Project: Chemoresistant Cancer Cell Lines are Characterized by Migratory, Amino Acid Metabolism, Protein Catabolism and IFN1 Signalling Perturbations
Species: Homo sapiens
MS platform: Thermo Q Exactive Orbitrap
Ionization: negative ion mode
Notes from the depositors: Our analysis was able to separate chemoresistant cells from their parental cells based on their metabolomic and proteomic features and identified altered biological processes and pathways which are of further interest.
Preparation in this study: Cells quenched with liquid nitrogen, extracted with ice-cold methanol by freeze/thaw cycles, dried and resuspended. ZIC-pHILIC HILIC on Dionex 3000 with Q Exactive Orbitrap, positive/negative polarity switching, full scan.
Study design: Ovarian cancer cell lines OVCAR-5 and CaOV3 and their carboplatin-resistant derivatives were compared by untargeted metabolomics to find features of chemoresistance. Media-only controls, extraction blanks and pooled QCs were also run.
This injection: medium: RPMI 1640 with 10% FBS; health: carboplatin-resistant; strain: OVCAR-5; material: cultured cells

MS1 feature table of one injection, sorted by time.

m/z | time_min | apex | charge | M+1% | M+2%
293.1756 | 12.29 | 5.3e5 | - | - | -
103.9987 | 12.29 | 3.1e5 | - | - | -
407.6565 | 12.32 | 3.6e5 | - | - | -
249.7815 | 12.32 | 3.2e5 | - | - | -
203.8689 | 12.32 | 3.2e5 | - | - | -
291.0414 | 12.32 | 2.5e5 | - | - | -
566.3912 | 12.32 | 2.3e5 | - | - | -
171.0660 | 12.33 | 3.3e5 | - | - | -
478.6234 | 12.33 | 2.5e5 | - | - | -
325.6914 | 12.33 | 2.4e5 | - | - | -
170.9965 | 12.35 | 4.9e5 | - | - | -
233.9811 | 12.35 | 3.6e5 | - | - | -
160.8490 | 12.35 | 2.4e5 | - | - | -
267.7476 | 12.35 | 2.3e5 | - | - | -
211.9541 | 12.36 | 1.9e6 | - | - | -
213.9518 | 12.36 | 1.8e6 | - | - | -
741.4968 | 12.36 | 5.3e5 | - | - | -
309.8520 | 12.36 | 3.8e5 | - | - | -
215.9492 | 12.36 | 3.4e5 | - | - | -
492.5937 | 12.36 | 3.1e5 | - | - | -
490.5953 | 12.36 | 2.9e5 | - | - | -
311.8501 | 12.38 | 5.3e5 | - | - | -
191.0194 | 12.38 | 4.4e5 | - | - | -
195.9860 | 12.38 | 3.2e5 | - | - | -
393.8149 | 12.38 | 2.6e5 | - | - | -
251.1008 | 12.38 | 2.3e5 | - | - | -
140.0716 | 12.38 | 2.3e5 | - | - | -
302.8847 | 12.40 | 1.1e6 | - | - | -
300.8866 | 12.40 | 9.4e5 | - | - | -
290.0878 | 12.40 | 9.1e5 | - | - | -
193.9880 | 12.40 | 5.8e5 | - | - | -
193.9798 | 12.40 | 5.3e5 | - | - | -
154.0483 | 12.40 | 2.7e5 | - | - | -
238.1081 | 12.40 | 2.4e5 | - | - | -
588.2041 | 12.41 | 5.1e5 | - | - | -
391.8171 | 12.41 | 4.2e5 | - | - | -
305.8688 | 12.41 | 2.8e5 | - | - | -
223.8097 | 12.41 | 2.5e5 | - | - | -
179.0556 | 12.43 | 1.4e6 | - | - | -
120.0696 | 12.43 | 8.7e5 | - | - | -
589.1987 | 12.43 | 5.3e5 | - | - | -
487.3048 | 12.43 | 3.6e5 | - | - | -
318.7238 | 12.44 | 8.6e5 | - | - | -
224.8014 | 12.44 | 6.0e5 | - | - | -
292.7839 | 12.44 | 2.7e5 | - | - | -
145.0985 | 12.46 | 9.1e5 | - | - | -
229.7906 | 12.46 | 4.8e5 | - | - | -
295.9050 | 12.46 | 4.6e5 | - | - | -
304.8826 | 12.46 | 4.5e5 | - | - | -
313.7336 | 12.46 | 3.7e5 | - | - | -
246.9437 | 12.47 | 2.4e6 | - | - | -
585.2031 | 12.47 | 1.3e6 | 1 | 36 | 98
513.7424 | 12.47 | 3.6e5 | - | - | -
115.0529 | 12.47 | 2.5e5 | - | - | -
597.3855 | 12.49 | 1.5e6 | 1 | 36 | -
420.8136 | 12.50 | 1.3e6 | - | - | -
424.8097 | 12.50 | 1.0e6 | - | - | -
297.9028 | 12.50 | 3.6e5 | - | - | -
144.1683 | 12.50 | 3.6e5 | - | - | -
353.0296 | 12.52 | 2.1e6 | - | - | -
422.8114 | 12.52 | 1.8e6 | - | - | -
335.8770 | 12.52 | 1.4e6 | - | - | -
127.0400 | 12.52 | 1.3e6 | - | - | -
355.0279 | 12.52 | 1.1e6 | - | - | -
208.9701 | 12.52 | 8.2e5 | - | - | -
207.0506 | 12.52 | 5.6e5 | - | - | -
256.2359 | 12.52 | 4.5e5 | - | - | -
229.0325 | 12.52 | 4.2e5 | - | - | -
207.0247 | 12.52 | 4.1e5 | - | - | -
307.8665 | 12.52 | 4.0e5 | - | - | -
167.0573 | 12.52 | 3.8e5 | - | - | -
221.7889 | 12.52 | 3.8e5 | - | - | -
291.1084 | 12.52 | 3.7e5 | - | - | -
511.7445 | 12.52 | 2.9e5 | - | - | -
167.0322 | 12.53 | 1.1e6 | - | - | -
145.9361 | 12.53 | 6.8e5 | - | - | -
144.1728 | 12.53 | 6.2e5 | - | - | -
313.0904 | 12.53 | 4.8e5 | - | - | -
221.8115 | 12.53 | 4.1e5 | - | - | -
356.1376 | 12.53 | 3.3e5 | - | - | -
296.7803 | 12.53 | 2.8e5 | - | - | -
92.0674 | 12.53 | 2.5e5 | - | - | -
287.7972 | 12.53 | 2.5e5 | - | - | -
149.0451 | 12.55 | 5.2e5 | - | - | -
199.1338 | 12.55 | 3.4e5 | - | - | -
206.9719 | 12.56 | 1.7e6 | - | - | -
344.8425 | 12.56 | 1.1e6 | - | - | -
340.8468 | 12.56 | 1.1e6 | - | - | -
199.1701 | 12.56 | 4.3e5 | - | - | -
354.0338 | 12.56 | 3.5e5 | - | - | -
145.0824 | 12.56 | 3.4e5 | - | - | -
342.8446 | 12.58 | 1.9e6 | - | - | -
96.9695 | 12.59 | 8.2e5 | - | - | -
534.4490 | 12.61 | 2.7e5 | - | - | -
346.8402 | 12.61 | 2.7e5 | - | - | -
741.4983 | 12.61 | 2.3e5 | - | - | -
145.0735 | 12.62 | 9.3e5 | - | - | -
528.4558 | 12.62 | 6.0e5 | - | - | -
532.4518 | 12.62 | 5.8e5 | - | - | -
526.4583 | 12.62 | 3.7e5 | - | - | -
